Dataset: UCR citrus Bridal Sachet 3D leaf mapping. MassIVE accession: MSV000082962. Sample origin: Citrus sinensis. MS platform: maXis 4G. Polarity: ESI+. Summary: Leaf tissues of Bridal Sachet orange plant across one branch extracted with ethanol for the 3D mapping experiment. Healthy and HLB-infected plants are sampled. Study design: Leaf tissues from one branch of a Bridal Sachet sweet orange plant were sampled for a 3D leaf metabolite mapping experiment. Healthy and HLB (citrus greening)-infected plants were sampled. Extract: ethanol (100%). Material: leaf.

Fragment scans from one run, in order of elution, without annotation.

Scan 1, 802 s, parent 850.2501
Very strong, over 70% | 355.069; 371.098
Strong, 30 to 70% | 223.065; 225.039; 299.059; 359.029; 445.119
Medium, 10 to 30% | 167.056; 208.030; 266.998; 281.054; 283.030; 285.011; 300.059; 356.072; 357.064; 373.096; 446.126

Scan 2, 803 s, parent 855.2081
Very strong, over 70% | 855.208
Medium, 10 to 30% | 225.043; 371.100
Weak, up to 10% | 223.064; 268.978; 285.016; 287.013; 299.059; 300.056; 355.069; 356.073; 359.030; 360.033; 372.107; 373.099; 445.119; 446.115; 447.119

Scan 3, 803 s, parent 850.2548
Very strong, over 70% | 223.063; 299.060; 355.072; 371.098; 445.118
Strong, 30 to 70% | 225.041; 285.007; 356.064; 359.031; 372.104; 429.084; 446.123
Medium, 10 to 30% | 149.048; 281.054; 297.072; 373.099; 415.033; 447.114

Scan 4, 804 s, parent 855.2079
Very strong, over 70% | 855.205
Medium, 10 to 30% | 299.065; 371.095; 373.103
Weak, up to 10% | 223.063; 225.041; 297.083; 300.060; 341.015; 355.070; 357.065; 359.027; 372.098; 374.092; 431.086; 445.109; 446.120; 447.114

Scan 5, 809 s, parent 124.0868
Very strong, over 70% | 124.087
Weak, up to 10% | 83.061

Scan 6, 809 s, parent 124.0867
Very strong, over 70% | 124.087
Weak, up to 10% | 83.058

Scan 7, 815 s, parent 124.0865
Very strong, over 70% | 124.087
Weak, up to 10% | 83.060

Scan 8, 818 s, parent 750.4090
Very strong, over 70% | 709.379
Strong, 30 to 70% | 710.379; 711.383
Medium, 10 to 30% | 693.348; 712.400
Weak, up to 10% | 333.068; 631.442; 694.367; 695.354; 713.385

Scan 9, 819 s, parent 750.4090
Very strong, over 70% | 709.382
Strong, 30 to 70% | 710.383; 711.381
Medium, 10 to 30% | 693.348; 695.353; 712.378
Weak, up to 10% | 219.093; 487.178; 653.320; 694.358

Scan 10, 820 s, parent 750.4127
Very strong, over 70% | 709.380
Strong, 30 to 70% | 710.386; 711.383
Medium, 10 to 30% | 712.382
Weak, up to 10% | 693.351; 694.364; 695.347; 713.394

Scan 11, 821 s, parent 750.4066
Very strong, over 70% | 709.381
Strong, 30 to 70% | 710.387; 711.383
Medium, 10 to 30% | 712.380
Weak, up to 10% | 471.146; 693.344; 694.351; 695.358

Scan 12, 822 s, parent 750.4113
Very strong, over 70% | 709.383
Strong, 30 to 70% | 710.389; 711.383
Medium, 10 to 30% | 693.355; 712.386
Weak, up to 10% | 219.095; 694.355; 695.353

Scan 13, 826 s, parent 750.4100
Very strong, over 70% | 709.382
Strong, 30 to 70% | 710.386; 711.378
Medium, 10 to 30% | 471.151; 693.353; 694.349; 712.384
Weak, up to 10% | 191.142; 219.095; 301.029; 317.031; 333.081; 367.174; 387.208; 488.173; 654.326; 750.407

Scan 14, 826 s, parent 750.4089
Very strong, over 70% | 709.381
Strong, 30 to 70% | 710.382; 711.386
Medium, 10 to 30% | 331.144; 695.344; 712.391
Weak, up to 10% | 271.074; 315.050; 317.029; 332.151; 387.210; 471.143; 487.140; 606.459; 677.312; 694.357; 709.320; 713.377

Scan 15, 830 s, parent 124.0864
Very strong, over 70% | 124.087
Weak, up to 10% | 84.045

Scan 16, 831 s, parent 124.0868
Very strong, over 70% | 124.087
Weak, up to 10% | 83.061

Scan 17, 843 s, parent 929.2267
Very strong, over 70% | 929.223
Medium, 10 to 30% | 355.067; 356.069; 371.096; 372.102; 373.101
Weak, up to 10% | 223.073; 225.045; 286.005; 287.005; 297.082; 299.057; 301.057; 357.067; 359.030; 429.085; 445.113; 927.263

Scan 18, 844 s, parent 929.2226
Very strong, over 70% | 929.224
Medium, 10 to 30% | 299.062; 371.102; 372.104
Weak, up to 10% | 225.062; 285.007; 286.008; 297.082; 300.067; 301.052; 355.066; 429.091; 430.085; 432.103; 445.121; 446.119; 447.112; 926.272

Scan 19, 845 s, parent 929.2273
Very strong, over 70% | 929.221
Medium, 10 to 30% | 371.102; 373.102
Weak, up to 10% | 167.054; 223.062; 225.042; 266.997; 297.078; 299.060; 356.079; 357.060; 359.029; 372.112; 429.080; 430.093; 445.123; 446.120; 519.137

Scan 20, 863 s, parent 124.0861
Very strong, over 70% | 124.086
Medium, 10 to 30% | 123.092; 123.964
Weak, up to 10% | 123.048; 124.036

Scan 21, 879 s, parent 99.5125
Very strong, over 70% | 97.010
Strong, 30 to 70% | 98.008
Medium, 10 to 30% | 87.007; 88.006
Weak, up to 10% | 89.005

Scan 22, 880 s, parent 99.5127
Very strong, over 70% | 97.010
Strong, 30 to 70% | 88.006; 98.007
Medium, 10 to 30% | 89.002
Weak, up to 10% | 79.002; 96.009

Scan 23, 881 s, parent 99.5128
Very strong, over 70% | 88.005; 97.011
Medium, 10 to 30% | 87.007; 96.009
Weak, up to 10% | 79.998; 89.002; 97.992; 98.008

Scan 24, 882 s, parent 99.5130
Very strong, over 70% | 97.011
Strong, 30 to 70% | 88.007
Medium, 10 to 30% | 77.997; 87.006; 90.951; 96.005; 96.020; 98.007
Weak, up to 10% | 79.998; 92.950

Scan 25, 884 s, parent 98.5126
Very strong, over 70% | 87.005
Strong, 30 to 70% | 96.011
Medium, 10 to 30% | 97.009
Weak, up to 10% | 77.000; 78.000; 79.002; 80.941; 86.006; 88.021; 90.949; 95.014

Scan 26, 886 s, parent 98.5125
Very strong, over 70% | 87.005; 96.010
Medium, 10 to 30% | 95.012; 97.010
Weak, up to 10% | 77.999; 86.007; 88.008; 88.021

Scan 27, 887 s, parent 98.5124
Very strong, over 70% | 87.005
Strong, 30 to 70% | 96.011
Weak, up to 10% | 88.000; 97.008

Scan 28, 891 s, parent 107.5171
Very strong, over 70% | 95.013; 97.030
Strong, 30 to 70% | 77.005; 86.005; 88.022; 99.015; 105.019
Medium, 10 to 30% | 90.949

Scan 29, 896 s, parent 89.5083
Very strong, over 70% | 87.005
Weak, up to 10% | 77.998; 86.007

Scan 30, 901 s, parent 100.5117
Very strong, over 70% | 87.005
Medium, 10 to 30% | 90.949; 96.011
Weak, up to 10% | 80.944; 81.937; 88.006; 97.012; 98.013; 98.962

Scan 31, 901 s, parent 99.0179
Very strong, over 70% | 87.006
Strong, 30 to 70% | 96.012
Medium, 10 to 30% | 78.001; 86.010; 90.947; 97.008
Weak, up to 10% | 81.937; 88.006
